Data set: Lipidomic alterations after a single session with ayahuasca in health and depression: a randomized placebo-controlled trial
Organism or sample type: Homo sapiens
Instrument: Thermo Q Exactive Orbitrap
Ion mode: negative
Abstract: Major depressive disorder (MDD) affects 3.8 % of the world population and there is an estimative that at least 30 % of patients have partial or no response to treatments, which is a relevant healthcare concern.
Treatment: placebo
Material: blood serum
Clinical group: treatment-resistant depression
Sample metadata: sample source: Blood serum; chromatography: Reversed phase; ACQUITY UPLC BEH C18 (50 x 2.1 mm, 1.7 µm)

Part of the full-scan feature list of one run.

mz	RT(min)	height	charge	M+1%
321.1111	12.66	3.0e5	-	-
231.1237	12.66	2.4e5	-	-
287.9943	12.66	2.2e5	-	-
341.1602	12.66	2.0e5	-	-
523.2560	12.66	2.0e5	-	-
281.0367	12.66	1.9e5	-	-
315.2540	12.66	1.8e5	-	-
455.2052	12.66	1.7e5	-	-
141.0532	12.66	1.5e5	-	-
411.1623	12.66	1.5e5	-	-
459.2239	12.67	2.2e5	-	-
131.0713	12.67	2.1e5	-	-
341.3059	12.67	2.1e5	-	-
523.0208	12.67	1.9e5	-	-
313.2747	12.67	1.9e5	-	-
487.2536	12.67	1.6e5	-	-
355.1758	12.68	2.1e5	-	-
353.2158	12.68	2.0e5	-	-
359.2439	12.68	1.8e5	-	-
431.1918	12.68	1.7e5	-	-
255.0876	12.69	2.7e5	-	-
341.2063	12.69	2.0e5	-	-
206.1550	12.69	1.6e5	-	-
186.0312	12.69	1.6e5	-	-
438.1980	12.69	1.5e5	-	-
108.9965	12.70	3.1e5	-	-
452.2139	12.70	2.3e5	-	-
450.1980	12.70	2.2e5	-	-
483.1732	12.70	1.7e5	-	-
413.2542	12.70	1.7e5	-	-
489.1904	12.70	1.5e5	-	-
369.1277	12.72	3.1e5	-	-
311.1499	12.72	2.4e5	-	-
536.2710	12.72	2.0e5	-	-
496.2398	12.72	1.8e5	-	-
264.1606	12.72	1.7e5	-	-
141.0921	12.72	1.7e5	-	-
243.1963	12.72	1.6e5	-	-
149.0606	12.72	1.6e5	-	-
193.9619	12.72	1.5e5	-	-
380.1572	12.73	1.8e5	-	-
347.2074	12.73	1.8e5	-	-
421.1633	12.73	1.8e5	-	-
415.1741	12.73	1.6e5	-	-
211.0976	12.74	2.0e5	-	-
397.2446	12.74	2.0e5	-	-
425.1945	12.74	1.8e5	-	-
351.1577	12.74	1.8e5	-	-
255.1603	12.74	1.8e5	-	-
353.1995	12.74	1.8e5	-	-
320.1098	12.74	1.7e5	-	-
241.0717	12.75	2.5e5	-	-
508.2392	12.75	1.8e5	-	-
360.0167	12.77	2.5e5	-	-
357.2282	12.77	2.3e5	-	-
475.1743	12.77	1.8e5	-	-
207.0663	12.77	1.8e5	-	-
116.9208	12.77	1.7e5	-	-
357.1556	12.78	2.0e5	-	-
425.2758	12.78	2.0e5	-	-
325.1058	12.78	1.9e5	-	-
434.2031	12.78	1.5e5	-	-
287.0447	12.78	1.5e5	-	-
424.1795	12.79	2.2e5	-	-
383.3165	12.79	2.0e5	-	-
253.0848	12.79	1.8e5	-	-
203.1288	12.79	1.8e5	-	-
144.1110	12.79	1.5e5	-	-
283.2559	12.79	1.4e5	-	-
467.3125	12.80	2.7e5	-	-
126.0924	12.80	1.6e5	-	-
494.2241	12.81	2.7e5	-	-
489.2704	12.81	2.1e5	-	-
259.0823	12.81	1.8e5	-	-
352.2127	12.81	1.7e5	-	-
186.0310	12.81	1.6e5	-	-
371.2439	12.81	1.6e5	-	-
281.1160	12.81	1.3e5	-	-
337.1059	12.83	1.6e5	-	-
353.3061	12.83	1.4e5	-	-
410.1625	12.84	3.5e5	-	-
511.3301	12.85	2.0e5	-	-
247.1186	12.85	1.7e5	-	-
401.2541	12.85	1.5e5	-	-
295.0953	12.86	2.7e5	-	-
381.1320	12.86	1.9e5	-	-
293.1162	12.86	1.8e5	-	-
168.0302	12.86	1.6e5	-	-
445.2074	12.86	1.6e5	-	-
327.2176	12.86	1.5e5	-	-
137.0273	12.87	3.4e5	-	-
314.1686	12.87	1.9e5	-	-
329.1970	12.87	1.7e5	-	-
406.1715	12.87	1.5e5	-	-
357.1319	12.87	1.3e5	-	-
411.1789	12.89	3.3e5	-	-
549.5250	12.89	1.5e5	-	-
280.9787	12.90	1.6e5	-	-
396.1463	12.91	3.1e5	-	-
260.9462	12.91	3.0e5	-	-
